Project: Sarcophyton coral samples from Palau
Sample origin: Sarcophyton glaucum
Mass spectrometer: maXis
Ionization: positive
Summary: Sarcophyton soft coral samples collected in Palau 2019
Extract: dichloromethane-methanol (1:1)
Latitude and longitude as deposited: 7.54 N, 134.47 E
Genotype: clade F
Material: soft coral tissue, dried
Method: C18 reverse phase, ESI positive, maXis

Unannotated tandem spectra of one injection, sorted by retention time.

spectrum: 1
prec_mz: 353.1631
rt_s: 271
peaks:
- {mz: 353.1631, intensity: 100}
- {mz: 329.1677, intensity: 4}
- {mz: 217.0549, intensity: 3}
- {mz: 173.0703, intensity: 2}
- {mz: 155.0656, intensity: 2}
- {mz: 147.0891, intensity: 3}
- {mz: 145.0764, intensity: 2}
- {mz: 140.9951, intensity: 2}
- {mz: 133.0758, intensity: 2}
- {mz: 119.0574, intensity: 3}
- {mz: 117.0412, intensity: 2}
- {mz: 109.0709, intensity: 2}
- {mz: 107.0544, intensity: 3}
- {mz: 105.0379, intensity: 2}

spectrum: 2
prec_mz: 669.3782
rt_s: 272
peaks:
- {mz: 669.3779, intensity: 1}
- {mz: 653.3823, intensity: 1}
- {mz: 373.1613, intensity: 1}
- {mz: 371.1738, intensity: 1}
- {mz: 357.2307, intensity: 8}
- {mz: 357.1944, intensity: 13}
- {mz: 356.1812, intensity: 12}
- {mz: 355.1784, intensity: 65}
- {mz: 354.1671, intensity: 23}
- {mz: 353.1631, intensity: 100}
- {mz: 351.1711, intensity: 1}
- {mz: 341.1958, intensity: 2}
- {mz: 340.1877, intensity: 2}
- {mz: 339.1833, intensity: 8}

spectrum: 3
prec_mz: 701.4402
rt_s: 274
peaks:
- {mz: 389.1860, intensity: 30}
- {mz: 387.2083, intensity: 13}
- {mz: 386.2297, intensity: 15}
- {mz: 385.2280, intensity: 70}
- {mz: 383.2104, intensity: 11}
- {mz: 371.1765, intensity: 5}
- {mz: 355.1828, intensity: 4}
- {mz: 342.2033, intensity: 4}
- {mz: 341.1985, intensity: 15}
- {mz: 339.1839, intensity: 24}
- {mz: 326.2063, intensity: 22}
- {mz: 325.2032, intensity: 100}
- {mz: 323.1878, intensity: 4}
- {mz: 187.1276, intensity: 8}

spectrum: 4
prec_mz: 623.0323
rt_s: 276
peaks:
- {mz: 623.0322, intensity: 100}
- {mz: 558.0152, intensity: 29}
- {mz: 541.0088, intensity: 11}
- {mz: 540.0044, intensity: 82}
- {mz: 477.9838, intensity: 35}
- {mz: 475.9878, intensity: 19}
- {mz: 457.9799, intensity: 7}
- {mz: 455.9832, intensity: 13}
- {mz: 415.9651, intensity: 12}
- {mz: 413.9703, intensity: 13}
- {mz: 393.9634, intensity: 16}
- {mz: 351.9551, intensity: 5}
- {mz: 331.9445, intensity: 10}
- {mz: 289.9309, intensity: 6}

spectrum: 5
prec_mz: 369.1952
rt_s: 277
peaks:
- {mz: 369.1941, intensity: 100}
- {mz: 329.1704, intensity: 7}
- {mz: 211.1270, intensity: 6}
- {mz: 198.0715, intensity: 5}
- {mz: 185.1103, intensity: 8}
- {mz: 161.0706, intensity: 5}
- {mz: 159.0961, intensity: 7}
- {mz: 155.0608, intensity: 5}
- {mz: 151.0867, intensity: 9}
- {mz: 145.0762, intensity: 6}
- {mz: 131.0593, intensity: 9}
- {mz: 119.0559, intensity: 9}
- {mz: 95.0545, intensity: 7}
- {mz: 93.0381, intensity: 8}

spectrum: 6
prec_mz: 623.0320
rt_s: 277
peaks:
- {mz: 623.0319, intensity: 100}
- {mz: 558.0167, intensity: 27}
- {mz: 541.0065, intensity: 12}
- {mz: 540.0037, intensity: 83}
- {mz: 477.9842, intensity: 31}
- {mz: 475.9886, intensity: 17}
- {mz: 457.9810, intensity: 5}
- {mz: 455.9835, intensity: 15}
- {mz: 415.9670, intensity: 10}
- {mz: 413.9702, intensity: 12}
- {mz: 393.9650, intensity: 17}
- {mz: 373.9532, intensity: 4}
- {mz: 351.9511, intensity: 4}
- {mz: 331.9427, intensity: 12}

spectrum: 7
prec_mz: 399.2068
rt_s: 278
peaks:
- {mz: 399.2067, intensity: 100}
- {mz: 397.1926, intensity: 8}
- {mz: 391.1729, intensity: 4}
- {mz: 379.1807, intensity: 6}
- {mz: 373.1604, intensity: 3}
- {mz: 355.1483, intensity: 5}
- {mz: 340.1875, intensity: 11}
- {mz: 339.1828, intensity: 56}
- {mz: 337.1665, intensity: 4}
- {mz: 157.0780, intensity: 5}
- {mz: 147.0931, intensity: 3}
- {mz: 145.0767, intensity: 3}
- {mz: 133.0738, intensity: 4}
- {mz: 105.0387, intensity: 3}

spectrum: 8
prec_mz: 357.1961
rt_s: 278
peaks:
- {mz: 355.1788, intensity: 100}
- {mz: 171.0944, intensity: 32}
- {mz: 169.0775, intensity: 26}
- {mz: 159.0928, intensity: 28}
- {mz: 157.0771, intensity: 31}
- {mz: 155.0613, intensity: 26}
- {mz: 147.0918, intensity: 23}
- {mz: 147.0551, intensity: 25}
- {mz: 145.0753, intensity: 32}
- {mz: 143.0592, intensity: 31}
- {mz: 133.0739, intensity: 35}
- {mz: 131.0586, intensity: 36}
- {mz: 119.0565, intensity: 32}
- {mz: 105.0388, intensity: 31}

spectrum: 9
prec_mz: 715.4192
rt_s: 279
peaks:
- {mz: 400.2104, intensity: 24}
- {mz: 399.2071, intensity: 100}
- {mz: 398.1953, intensity: 15}
- {mz: 397.1909, intensity: 58}
- {mz: 379.1791, intensity: 9}
- {mz: 355.1793, intensity: 16}
- {mz: 343.2150, intensity: 12}
- {mz: 342.2018, intensity: 8}
- {mz: 341.1980, intensity: 35}
- {mz: 340.1874, intensity: 19}
- {mz: 339.1830, intensity: 98}
- {mz: 338.0991, intensity: 7}
- {mz: 337.0949, intensity: 33}
- {mz: 299.1893, intensity: 9}

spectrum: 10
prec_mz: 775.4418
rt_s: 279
peaks:
- {mz: 775.4442, intensity: 3}
- {mz: 443.2373, intensity: 2}
- {mz: 403.2377, intensity: 3}
- {mz: 401.2146, intensity: 5}
- {mz: 401.1528, intensity: 2}
- {mz: 400.2108, intensity: 31}
- {mz: 399.2071, intensity: 100}
- {mz: 398.1919, intensity: 6}
- {mz: 397.1915, intensity: 20}
- {mz: 379.1818, intensity: 3}
- {mz: 355.1791, intensity: 4}
- {mz: 340.1879, intensity: 3}
- {mz: 339.1831, intensity: 10}
- {mz: 175.0526, intensity: 2}

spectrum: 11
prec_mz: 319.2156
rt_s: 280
peaks:
- {mz: 301.2038, intensity: 80}
- {mz: 185.1116, intensity: 65}
- {mz: 171.0938, intensity: 80}
- {mz: 163.0886, intensity: 66}
- {mz: 159.0932, intensity: 84}
- {mz: 157.0765, intensity: 79}
- {mz: 147.0914, intensity: 91}
- {mz: 145.0762, intensity: 93}
- {mz: 143.0597, intensity: 100}
- {mz: 133.0744, intensity: 82}
- {mz: 131.0587, intensity: 70}
- {mz: 119.0567, intensity: 90}
- {mz: 107.0550, intensity: 76}
- {mz: 105.0389, intensity: 79}

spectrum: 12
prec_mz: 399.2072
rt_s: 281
peaks:
- {mz: 399.2072, intensity: 100}
- {mz: 397.1905, intensity: 56}
- {mz: 342.2024, intensity: 15}
- {mz: 341.2002, intensity: 81}
- {mz: 340.1901, intensity: 9}
- {mz: 339.1812, intensity: 29}
- {mz: 338.1672, intensity: 9}
- {mz: 337.1664, intensity: 38}
- {mz: 331.1850, intensity: 11}
- {mz: 135.0559, intensity: 7}
- {mz: 133.0748, intensity: 10}
- {mz: 131.0579, intensity: 9}
- {mz: 119.0560, intensity: 9}
- {mz: 105.0414, intensity: 8}

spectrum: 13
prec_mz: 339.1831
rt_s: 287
peaks:
- {mz: 339.1826, intensity: 100}
- {mz: 199.0060, intensity: 3}
- {mz: 159.0926, intensity: 6}
- {mz: 135.0914, intensity: 3}
- {mz: 133.0764, intensity: 5}
- {mz: 121.0742, intensity: 5}
- {mz: 119.0568, intensity: 8}
- {mz: 117.0411, intensity: 4}
- {mz: 109.0710, intensity: 4}
- {mz: 109.0332, intensity: 5}
- {mz: 107.0526, intensity: 4}
- {mz: 105.0395, intensity: 8}
- {mz: 91.0211, intensity: 4}
- {mz: 79.0204, intensity: 5}

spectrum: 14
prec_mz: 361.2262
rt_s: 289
peaks:
- {mz: 361.2259, intensity: 100}
- {mz: 359.2118, intensity: 7}
- {mz: 302.2049, intensity: 8}
- {mz: 301.2019, intensity: 58}
- {mz: 197.1136, intensity: 7}
- {mz: 169.0777, intensity: 4}
- {mz: 159.0930, intensity: 3}
- {mz: 155.0609, intensity: 3}
- {mz: 145.0741, intensity: 3}
- {mz: 143.0596, intensity: 4}
- {mz: 133.0735, intensity: 3}
- {mz: 131.0584, intensity: 3}
- {mz: 105.0391, intensity: 4}
- {mz: 93.0367, intensity: 3}

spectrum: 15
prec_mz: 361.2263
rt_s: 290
peaks:
- {mz: 361.2263, intensity: 100}
- {mz: 359.2076, intensity: 20}
- {mz: 301.2010, intensity: 50}
- {mz: 211.1307, intensity: 5}
- {mz: 197.1137, intensity: 10}
- {mz: 171.0955, intensity: 7}
- {mz: 159.0924, intensity: 7}
- {mz: 149.0704, intensity: 6}
- {mz: 145.0748, intensity: 6}
- {mz: 143.0596, intensity: 12}
- {mz: 133.0732, intensity: 8}
- {mz: 119.0561, intensity: 6}
- {mz: 105.0384, intensity: 8}
- {mz: 95.0534, intensity: 5}

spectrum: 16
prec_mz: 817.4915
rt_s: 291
peaks:
- {mz: 817.4891, intensity: 100}
- {mz: 815.4719, intensity: 17}
- {mz: 799.4783, intensity: 2}
- {mz: 705.4480, intensity: 2}
- {mz: 503.2786, intensity: 3}
- {mz: 502.2833, intensity: 7}
- {mz: 501.2809, intensity: 29}
- {mz: 499.2627, intensity: 2}
- {mz: 487.2935, intensity: 5}
- {mz: 486.2908, intensity: 11}
- {mz: 485.2826, intensity: 5}
- {mz: 339.1834, intensity: 4}
- {mz: 259.1525, intensity: 3}
- {mz: 175.0518, intensity: 2}

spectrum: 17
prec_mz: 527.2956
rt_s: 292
peaks:
- {mz: 527.2954, intensity: 100}
- {mz: 469.2785, intensity: 2}
- {mz: 468.2752, intensity: 10}
- {mz: 467.2725, intensity: 33}

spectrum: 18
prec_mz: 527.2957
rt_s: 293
peaks:
- {mz: 527.2956, intensity: 100}
- {mz: 469.2796, intensity: 2}
- {mz: 468.2760, intensity: 12}
- {mz: 467.2730, intensity: 36}

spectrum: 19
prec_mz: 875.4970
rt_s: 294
peaks:
- {mz: 875.4960, intensity: 100}
- {mz: 858.4887, intensity: 5}
- {mz: 857.4877, intensity: 9}
- {mz: 700.3942, intensity: 13}
- {mz: 699.3876, intensity: 26}
- {mz: 631.3263, intensity: 10}
- {mz: 560.2900, intensity: 4}
- {mz: 559.2852, intensity: 15}
- {mz: 542.2802, intensity: 9}
- {mz: 541.2751, intensity: 12}
- {mz: 504.2434, intensity: 5}
- {mz: 503.2401, intensity: 6}
- {mz: 383.1768, intensity: 5}
- {mz: 339.1827, intensity: 16}

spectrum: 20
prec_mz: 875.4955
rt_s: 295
peaks:
- {mz: 875.4957, intensity: 100}
- {mz: 858.4910, intensity: 6}
- {mz: 857.4891, intensity: 10}
- {mz: 700.3945, intensity: 9}
- {mz: 699.3874, intensity: 21}
- {mz: 631.3287, intensity: 7}
- {mz: 560.2948, intensity: 4}
- {mz: 559.2852, intensity: 13}
- {mz: 542.2814, intensity: 9}
- {mz: 541.2751, intensity: 11}
- {mz: 504.2419, intensity: 4}
- {mz: 503.2380, intensity: 6}
- {mz: 383.1748, intensity: 5}
- {mz: 339.1838, intensity: 17}

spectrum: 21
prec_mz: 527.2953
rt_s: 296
peaks:
- {mz: 527.2963, intensity: 100}
- {mz: 525.3039, intensity: 4}
- {mz: 493.3441, intensity: 2}
- {mz: 471.3385, intensity: 1}
- {mz: 469.2754, intensity: 2}
- {mz: 468.2751, intensity: 11}
- {mz: 467.2728, intensity: 35}
- {mz: 443.1324, intensity: 1}
- {mz: 395.3002, intensity: 2}
- {mz: 391.2358, intensity: 1}
- {mz: 355.1991, intensity: 1}
- {mz: 341.1959, intensity: 2}
- {mz: 159.0900, intensity: 1}
- {mz: 99.0124, intensity: 2}

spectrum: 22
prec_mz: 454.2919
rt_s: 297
peaks:
- {mz: 454.2914, intensity: 69}
- {mz: 439.2684, intensity: 4}
- {mz: 392.2965, intensity: 3}
- {mz: 391.2936, intensity: 25}
- {mz: 390.2903, intensity: 100}
- {mz: 375.2993, intensity: 2}
- {mz: 374.2961, intensity: 11}
- {mz: 319.2503, intensity: 11}
- {mz: 306.2276, intensity: 3}
- {mz: 290.2457, intensity: 4}
- {mz: 233.1704, intensity: 4}
- {mz: 152.0434, intensity: 6}
- {mz: 121.0330, intensity: 5}
- {mz: 108.0235, intensity: 3}

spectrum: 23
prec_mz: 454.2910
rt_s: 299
peaks:
- {mz: 454.2906, intensity: 66}
- {mz: 439.2652, intensity: 4}
- {mz: 392.2996, intensity: 7}
- {mz: 391.2931, intensity: 26}
- {mz: 390.2899, intensity: 100}
- {mz: 375.3006, intensity: 3}
- {mz: 374.2932, intensity: 9}
- {mz: 319.2491, intensity: 8}
- {mz: 290.2411, intensity: 5}
- {mz: 234.1762, intensity: 3}
- {mz: 166.0605, intensity: 4}
- {mz: 152.0449, intensity: 6}
- {mz: 108.0233, intensity: 5}
- {mz: 105.0404, intensity: 4}

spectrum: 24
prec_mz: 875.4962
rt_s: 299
peaks:
- {mz: 875.4971, intensity: 100}
- {mz: 858.4871, intensity: 7}
- {mz: 857.4857, intensity: 11}
- {mz: 632.3256, intensity: 10}
- {mz: 631.3251, intensity: 23}
- {mz: 560.2888, intensity: 5}
- {mz: 559.2870, intensity: 14}
- {mz: 542.2795, intensity: 6}
- {mz: 541.2734, intensity: 10}
- {mz: 528.3007, intensity: 7}
- {mz: 527.2949, intensity: 15}
- {mz: 504.2408, intensity: 5}
- {mz: 503.2364, intensity: 12}
- {mz: 339.1839, intensity: 16}

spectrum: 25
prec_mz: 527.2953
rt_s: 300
peaks:
- {mz: 527.2955, intensity: 100}
- {mz: 469.2778, intensity: 1}
- {mz: 468.2763, intensity: 9}
- {mz: 467.2723, intensity: 27}

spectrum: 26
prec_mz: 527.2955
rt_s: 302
peaks:
- {mz: 527.2952, intensity: 100}
- {mz: 525.2805, intensity: 1}
- {mz: 469.2806, intensity: 2}
- {mz: 468.2769, intensity: 10}
- {mz: 467.2720, intensity: 28}
- {mz: 465.2523, intensity: 1}
- {mz: 465.1624, intensity: 1}
- {mz: 361.1967, intensity: 1}
- {mz: 343.1845, intensity: 1}
- {mz: 328.2231, intensity: 1}
- {mz: 327.2194, intensity: 4}
- {mz: 199.1276, intensity: 1}
- {mz: 135.0918, intensity: 1}
- {mz: 123.0865, intensity: 1}

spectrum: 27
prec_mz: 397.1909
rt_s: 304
peaks:
- {mz: 397.1908, intensity: 100}
- {mz: 355.1737, intensity: 2}
- {mz: 339.1791, intensity: 4}
- {mz: 338.1710, intensity: 9}
- {mz: 337.1671, intensity: 42}
- {mz: 328.2239, intensity: 2}
- {mz: 327.2188, intensity: 9}
- {mz: 293.1753, intensity: 1}
- {mz: 209.1126, intensity: 1}
- {mz: 143.0609, intensity: 1}
- {mz: 135.0905, intensity: 1}
- {mz: 133.0760, intensity: 1}
- {mz: 119.0570, intensity: 1}
- {mz: 109.0692, intensity: 1}

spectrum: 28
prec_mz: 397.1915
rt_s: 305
peaks:
- {mz: 397.1911, intensity: 100}
- {mz: 355.1781, intensity: 10}
- {mz: 344.1587, intensity: 4}
- {mz: 340.1878, intensity: 4}
- {mz: 339.1835, intensity: 22}
- {mz: 338.1700, intensity: 9}
- {mz: 337.1678, intensity: 59}
- {mz: 327.2174, intensity: 38}
- {mz: 237.1062, intensity: 4}
- {mz: 173.0745, intensity: 4}
- {mz: 165.0684, intensity: 5}
- {mz: 163.0475, intensity: 5}
- {mz: 157.0783, intensity: 6}
- {mz: 131.0569, intensity: 4}

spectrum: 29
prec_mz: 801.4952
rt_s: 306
peaks:
- {mz: 801.4946, intensity: 100}
- {mz: 799.4781, intensity: 11}
- {mz: 798.4713, intensity: 1}
- {mz: 784.4820, intensity: 1}
- {mz: 783.4871, intensity: 2}
- {mz: 487.2940, intensity: 1}
- {mz: 486.2885, intensity: 6}
- {mz: 485.2843, intensity: 18}
- {mz: 484.2716, intensity: 1}
- {mz: 483.2660, intensity: 2}
- {mz: 467.2733, intensity: 1}
- {mz: 383.2094, intensity: 1}
- {mz: 339.1850, intensity: 1}
- {mz: 327.2176, intensity: 1}

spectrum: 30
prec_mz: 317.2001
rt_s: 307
peaks:
- {mz: 183.0950, intensity: 60}
- {mz: 169.0789, intensity: 56}
- {mz: 163.0516, intensity: 57}
- {mz: 159.0926, intensity: 59}
- {mz: 157.0766, intensity: 85}
- {mz: 147.0905, intensity: 82}
- {mz: 145.0761, intensity: 90}
- {mz: 133.0738, intensity: 72}
- {mz: 131.0582, intensity: 75}
- {mz: 121.0732, intensity: 59}
- {mz: 119.0571, intensity: 100}
- {mz: 107.0549, intensity: 74}
- {mz: 105.0385, intensity: 94}
- {mz: 93.0370, intensity: 71}
